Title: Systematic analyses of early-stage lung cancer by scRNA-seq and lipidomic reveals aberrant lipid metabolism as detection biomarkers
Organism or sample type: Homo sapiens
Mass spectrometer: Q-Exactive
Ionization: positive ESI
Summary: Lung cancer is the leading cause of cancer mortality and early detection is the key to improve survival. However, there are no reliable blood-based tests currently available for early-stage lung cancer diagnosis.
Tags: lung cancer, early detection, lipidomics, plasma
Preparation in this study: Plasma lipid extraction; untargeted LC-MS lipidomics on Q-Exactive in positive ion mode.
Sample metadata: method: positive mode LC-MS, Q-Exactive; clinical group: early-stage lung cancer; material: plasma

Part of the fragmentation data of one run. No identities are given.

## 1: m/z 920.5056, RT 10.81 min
strong (>30%): 184.0738
medium (5-30%): 86.0972 125.0004 920.5012
weak (<5%): 185.0772

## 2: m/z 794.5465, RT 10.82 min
strong (>30%): 184.0737
medium (5-30%): 86.0972 125.0002 794.5472
weak (<5%): 60.0817

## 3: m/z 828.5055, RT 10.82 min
strong (>30%): 184.0738
medium (5-30%): 86.0972 125.0003 185.0774 756.5559
weak (<5%): 60.0817 828.5057

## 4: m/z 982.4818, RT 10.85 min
strong (>30%): 184.0738
medium (5-30%): 86.0973 125.0004 185.0771 982.4812
weak (<5%): 91.9294

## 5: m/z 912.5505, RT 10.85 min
strong (>30%): 184.0738
medium (5-30%): 86.0972 125.0003 185.0771

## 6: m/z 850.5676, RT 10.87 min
strong (>30%): 184.0737
medium (5-30%): 86.0972 125.0002 185.0771 850.5719
weak (<5%): 60.0816 146.9817

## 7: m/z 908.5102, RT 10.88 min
strong (>30%): 184.0738
medium (5-30%): 86.0972 125.0005 908.5091
weak (<5%): 91.9340 185.0773

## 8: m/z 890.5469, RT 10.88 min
strong (>30%): 184.0738
medium (5-30%): 86.0972 91.9326 125.0003 185.0772 890.5452

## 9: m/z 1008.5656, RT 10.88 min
strong (>30%): 184.0737
medium (5-30%): 86.0973 91.9316 125.0002 972.5712 1008.5628

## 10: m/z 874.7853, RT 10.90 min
strong (>30%): 184.0738
medium (5-30%): 86.0972 125.0003 185.0774

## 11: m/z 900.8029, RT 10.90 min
strong (>30%): 184.0738
medium (5-30%): 86.0971 91.9305 125.0002 185.0771

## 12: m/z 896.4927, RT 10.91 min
strong (>30%): 184.0738
medium (5-30%): 86.0972 125.0003 185.0775 896.4937

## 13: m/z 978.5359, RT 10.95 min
strong (>30%): 184.0739
medium (5-30%): 86.0972 125.0002 185.0769 978.5413
weak (<5%): 942.5452

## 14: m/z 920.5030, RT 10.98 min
strong (>30%): 184.0738
medium (5-30%): 86.0971 125.0003 920.5004
weak (<5%): 91.9297 146.9818 185.0768

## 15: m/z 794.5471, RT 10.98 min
strong (>30%): 184.0737
medium (5-30%): 86.0972 125.0001 185.0767 794.5527

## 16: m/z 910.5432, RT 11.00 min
strong (>30%): 184.0738
medium (5-30%): 86.0972 125.0001 910.5400
weak (<5%): 91.9309 185.0774

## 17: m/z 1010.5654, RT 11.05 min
strong (>30%): 184.0737
medium (5-30%): 86.0972 91.9300 125.0003 185.0772 1010.5723
weak (<5%): 198.0897

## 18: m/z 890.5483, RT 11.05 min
strong (>30%): 184.0737
medium (5-30%): 86.0972 91.9276 91.9341 125.0002 890.5483

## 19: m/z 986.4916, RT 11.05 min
strong (>30%): 184.0737
medium (5-30%): 86.0972 125.0004 185.0772 918.4648 986.4857

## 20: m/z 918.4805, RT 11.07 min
strong (>30%): 184.0737
medium (5-30%): 86.0972 125.0004 146.9821 185.0779 625.4835

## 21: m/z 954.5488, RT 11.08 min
strong (>30%): 184.0738
medium (5-30%): 86.0971 91.9330 125.0003 185.0773 896.4941 897.4895
weak (<5%): 895.4985

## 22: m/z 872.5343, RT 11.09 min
strong (>30%): 184.0737
medium (5-30%): 86.0971 125.0002 872.5339
weak (<5%): 91.9333

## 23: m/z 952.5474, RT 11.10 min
strong (>30%): 184.0737
medium (5-30%): 86.0972 125.0002 894.5001 895.5033

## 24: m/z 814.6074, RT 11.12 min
strong (>30%): 184.0738
medium (5-30%): 86.0972 125.0002 185.0772 756.5563
weak (<5%): 60.0816 88.1129 91.9282 757.5537

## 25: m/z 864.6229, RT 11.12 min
strong (>30%): 184.0737
medium (5-30%): 86.0971 125.0002 806.5697
weak (<5%): 60.0816 91.9334 185.0780 807.5716

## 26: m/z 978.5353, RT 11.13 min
strong (>30%): 184.0737
medium (5-30%): 86.0971 125.0006 185.0773 198.0899 942.5553 978.5427

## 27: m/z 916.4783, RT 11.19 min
strong (>30%): 86.0972 184.0737 916.4796
medium (5-30%): 91.9295 125.0003 146.9820 625.4837 626.4783 857.3979
weak (<5%): 71.0737 185.0765

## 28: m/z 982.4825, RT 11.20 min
strong (>30%): 184.0738
medium (5-30%): 86.0972 91.9311 125.0003 185.0782 982.4874
weak (<5%): 198.0894

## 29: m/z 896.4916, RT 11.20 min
strong (>30%): 184.0737
medium (5-30%): 86.0972 125.0002 896.4941
weak (<5%): 185.0774

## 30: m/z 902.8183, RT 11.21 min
strong (>30%): 91.9332 184.0739
medium (5-30%): 86.0971 91.9269 111.0224 125.0001 162.1134 168.1540 179.8302 520.4238 852.1887
weak (<5%): 112.9363 146.9474 192.1651
